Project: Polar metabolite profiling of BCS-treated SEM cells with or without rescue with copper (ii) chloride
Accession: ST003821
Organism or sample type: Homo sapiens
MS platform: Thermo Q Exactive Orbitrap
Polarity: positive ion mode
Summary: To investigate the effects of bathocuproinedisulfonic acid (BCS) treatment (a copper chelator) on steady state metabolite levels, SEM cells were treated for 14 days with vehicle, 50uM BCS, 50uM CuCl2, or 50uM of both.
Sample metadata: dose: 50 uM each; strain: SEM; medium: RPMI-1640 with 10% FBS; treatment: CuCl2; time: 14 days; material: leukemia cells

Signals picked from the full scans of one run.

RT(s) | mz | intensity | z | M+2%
116 | 319.189 | 3.7e5 | - | -
116 | 329.210 | 3.7e5 | - | -
116 | 269.211 | 3.6e5 | - | -
116 | 648.420 | 3.6e5 | - | -
116 | 843.657 | 3.1e5 | - | -
118 | 689.552 | 8.0e5 | - | -
118 | 608.390 | 6.9e5 | - | -
118 | 247.169 | 6.8e5 | - | -
118 | 321.205 | 6.7e5 | - | -
118 | 101.060 | 6.3e5 | - | -
118 | 281.174 | 5.8e5 | - | -
118 | 731.601 | 5.5e5 | - | -
118 | 307.226 | 5.4e5 | - | -
118 | 218.139 | 4.8e5 | - | -
118 | 307.189 | 4.6e5 | - | -
118 | 293.195 | 4.6e5 | - | -
118 | 811.662 | 4.6e5 | - | -
118 | 289.216 | 4.4e5 | - | -
118 | 275.200 | 4.2e5 | - | -
118 | 78.285 | 4.0e5 | - | -
118 | 368.241 | 3.9e5 | - | -
118 | 119.085 | 3.7e5 | - | -
118 | 301.179 | 3.7e5 | - | -
118 | 311.221 | 3.7e5 | - | -
118 | 165.091 | 3.1e5 | - | -
118 | 421.334 | 3.0e5 | - | -
118 | 151.112 | 2.8e5 | - | -
119 | 572.332 | 6.4e5 | - | -
119 | 255.159 | 6.0e5 | - | -
119 | 278.093 | 5.8e5 | - | -
119 | 258.148 | 5.8e5 | - | -
119 | 501.114 | 5.7e5 | - | -
119 | 195.138 | 5.6e5 | - | -
119 | 249.184 | 5.3e5 | - | -
119 | 233.174 | 5.1e5 | - | -
119 | 219.174 | 4.5e5 | - | -
119 | 181.122 | 4.2e5 | - | -
119 | 285.184 | 4.2e5 | - | -
119 | 787.659 | 3.9e5 | - | -
119 | 324.237 | 3.9e5 | - | -
119 | 289.179 | 3.6e5 | - | -
119 | 179.107 | 3.3e5 | - | -
119 | 327.158 | 3.3e5 | - | -
119 | 131.085 | 3.2e5 | - | -
119 | 329.138 | 3.1e5 | - | -
119 | 292.109 | 2.6e5 | - | -
121 | 193.159 | 7.2e5 | - | -
121 | 117.091 | 6.9e5 | - | -
121 | 291.195 | 5.4e5 | - | -
121 | 175.148 | 5.3e5 | - | -
121 | 349.200 | 5.3e5 | - | -
121 | 326.252 | 5.0e5 | - | -
121 | 524.336 | 4.2e5 | - | -
121 | 269.138 | 3.8e5 | - | -
121 | 115.075 | 3.3e5 | - | -
121 | 139.112 | 3.3e5 | - | -
121 | 121.101 | 3.1e5 | - | -
122 | 123.080 | 7.4e5 | - | -
122 | 303.194 | 7.2e5 | - | -
122 | 211.169 | 7.0e5 | - | -
122 | 219.101 | 5.6e5 | - | -
122 | 522.319 | 5.2e5 | - | -
122 | 153.091 | 4.8e5 | - | -
122 | 482.323 | 4.4e5 | - | -
122 | 173.081 | 3.8e5 | - | -
122 | 171.102 | 3.8e5 | - | -
122 | 706.580 | 3.7e5 | - | -
122 | 297.134 | 3.6e5 | - | -
122 | 318.213 | 3.5e5 | - | -
122 | 137.096 | 3.5e5 | - | -
122 | 211.133 | 3.5e5 | - | -
122 | 487.098 | 3.4e5 | - | -
122 | 229.143 | 3.2e5 | - | -
122 | 195.102 | 2.5e5 | - | -
122 | 135.080 | 2.5e5 | - | -
122 | 125.096 | 2.5e5 | - | -
122 | 325.200 | 2.5e5 | - | -
124 | 814.682 | 7.9e5 | 1 | -
124 | 214.180 | 7.1e5 | - | -
124 | 330.336 | 6.4e5 | - | -
124 | 302.210 | 5.6e5 | - | -
124 | 352.131 | 5.4e5 | - | -
124 | 207.159 | 5.0e5 | - | -
124 | 295.210 | 4.9e5 | - | -
124 | 277.179 | 4.1e5 | - | -
124 | 352.247 | 4.1e5 | - | -
124 | 91.054 | 4.0e5 | - | -
124 | 191.143 | 3.7e5 | - | -
124 | 259.169 | 3.7e5 | - | -
124 | 574.262 | 3.5e5 | - | -
124 | 397.163 | 3.4e5 | - | -
124 | 972.727 | 3.3e5 | - | -
124 | 113.060 | 3.2e5 | - | -
125 | 169.086 | 6.6e5 | - | -
125 | 228.123 | 5.7e5 | - | -
125 | 510.391 | 5.6e5 | - | -
125 | 241.170 | 4.7e5 | - | -
125 | 252.060 | 4.6e5 | - | -
125 | 588.242 | 3.8e5 | - | -
125 | 537.212 | 2.8e5 | - | -
125 | 271.205 | 2.2e5 | - | -
125 | 572.247 | 2.2e5 | - | -
127 | 331.153 | 5.7e5 | - | -
127 | 473.082 | 5.6e5 | - | -
127 | 313.179 | 4.4e5 | - | -
127 | 283.164 | 3.8e5 | - | -
127 | 220.133 | 3.6e5 | - | -
127 | 200.164 | 2.9e5 | - | -
127 | 318.205 | 2.9e5 | - | -
127 | 207.138 | 2.8e5 | - | -
127 | 281.195 | 2.7e5 | - | -
127 | 186.149 | 2.1e5 | - | -
128 | 275.164 | 6.9e5 | - | -
128 | 520.332 | 6.2e5 | - | -
128 | 309.126 | 4.8e5 | - | -
128 | 155.107 | 4.0e5 | - | -
128 | 482.359 | 3.6e5 | - | -
128 | 433.195 | 3.5e5 | - | -
128 | 230.117 | 3.5e5 | - | -
128 | 348.273 | 3.4e5 | - | -
128 | 189.091 | 2.5e5 | - | -
128 | 816.698 | 2.4e5 | - | -
128 | 519.201 | 2.3e5 | - | -
128 | 328.109 | 2.2e5 | - | -
128 | 169.122 | 2.1e5 | - | -
128 | 974.742 | 1.8e5 | - | -
130 | 183.102 | 5.7e5 | - | -
130 | 413.020 | 5.0e5 | - | -
130 | 266.172 | 2.7e5 | - | -
130 | 227.164 | 2.6e5 | - | -
130 | 161.060 | 2.0e5 | - | -
131 | 302.243 | 8.1e5 | - | -
131 | 375.142 | 7.5e5 | 1 | -
131 | 590.258 | 6.2e5 | 1 | -
131 | 395.993 | 5.9e5 | - | -
131 | 180.175 | 5.6e5 | - | -
131 | 359.148 | 4.7e5 | - | -
131 | 297.184 | 3.7e5 | - | -
131 | 149.117 | 3.4e5 | - | -
131 | 208.169 | 3.3e5 | - | -
131 | 163.148 | 3.0e5 | - | -
131 | 123.100 | 2.8e5 | - | -
131 | 181.159 | 2.6e5 | - | -
131 | 207.102 | 2.0e5 | - | -
133 | 274.274 | 6.3e5 | - | -
133 | 126.055 | 5.9e5 | - | -
133 | 341.137 | 4.7e5 | - | -
133 | 158.081 | 4.6e5 | - | -
133 | 184.052 | 3.6e5 | - | -
133 | 196.118 | 3.3e5 | - | -
133 | 391.138 | 3.2e5 | - | -
133 | 346.155 | 3.0e5 | - | -
133 | 595.213 | 2.3e5 | - | -
133 | 450.320 | 2.3e5 | - | -
134 | 299.075 | 7.6e5 | - | -
134 | 343.294 | 6.8e5 | - | -
134 | 223.154 | 4.4e5 | - | -
134 | 179.091 | 4.3e5 | - | -
134 | 210.170 | 3.8e5 | - | -
134 | 247.088 | 3.7e5 | - | -
134 | 207.149 | 3.3e5 | - | -
134 | 208.112 | 2.7e5 | - | -
134 | 499.099 | 2.1e5 | - | -
134 | 211.180 | 1.9e5 | - | -
136 | 257.066 | 6.5e5 | - | -
136 | 208.133 | 5.7e5 | - | -
136 | 73.065 | 4.5e5 | - | -
136 | 152.128 | 4.1e5 | - | -
136 | 239.055 | 3.0e5 | - | -
136 | 329.101 | 2.6e5 | - | -
136 | 300.289 | 2.3e5 | - | -
136 | 221.081 | 2.2e5 | - | -
136 | 136.076 | 2.1e5 | - | -
136 | 217.086 | 2.1e5 | - | -
136 | 158.096 | 1.8e5 | - | -
136 | 161.107 | 1.4e5 | - | -
137 | 534.234 | 7.1e5 | - | -
137 | 319.117 | 7.0e5 | - | -
137 | 230.175 | 6.2e5 | - | -
137 | 481.185 | 4.6e5 | - | -
137 | 165.112 | 4.4e5 | - | -
137 | 345.132 | 3.1e5 | - | -
137 | 539.189 | 3.0e5 | - | -
137 | 253.154 | 2.0e5 | - | -
137 | 177.055 | 2.0e5 | - | -
137 | 168.065 | 1.7e5 | - | -
137 | 151.039 | 1.7e5 | - | -
137 | 123.092 | 1.6e5 | - | -
137 | 107.070 | 1.2e5 | - | -
139 | 516.008 | 7.3e5 | - | -
139 | 184.060 | 6.3e5 | - | -
139 | 179.128 | 5.7e5 | - | -
139 | 451.062 | 5.6e5 | - | -
139 | 313.967 | 5.6e5 | - | -
139 | 87.623 | 5.1e5 | - | -
139 | 251.175 | 4.6e5 | - | -
139 | 219.057 | 4.3e5 | - | -
139 | 131.049 | 3.7e5 | - | -
139 | 156.138 | 3.3e5 | - | -
139 | 280.100 | 3.3e5 | - | -
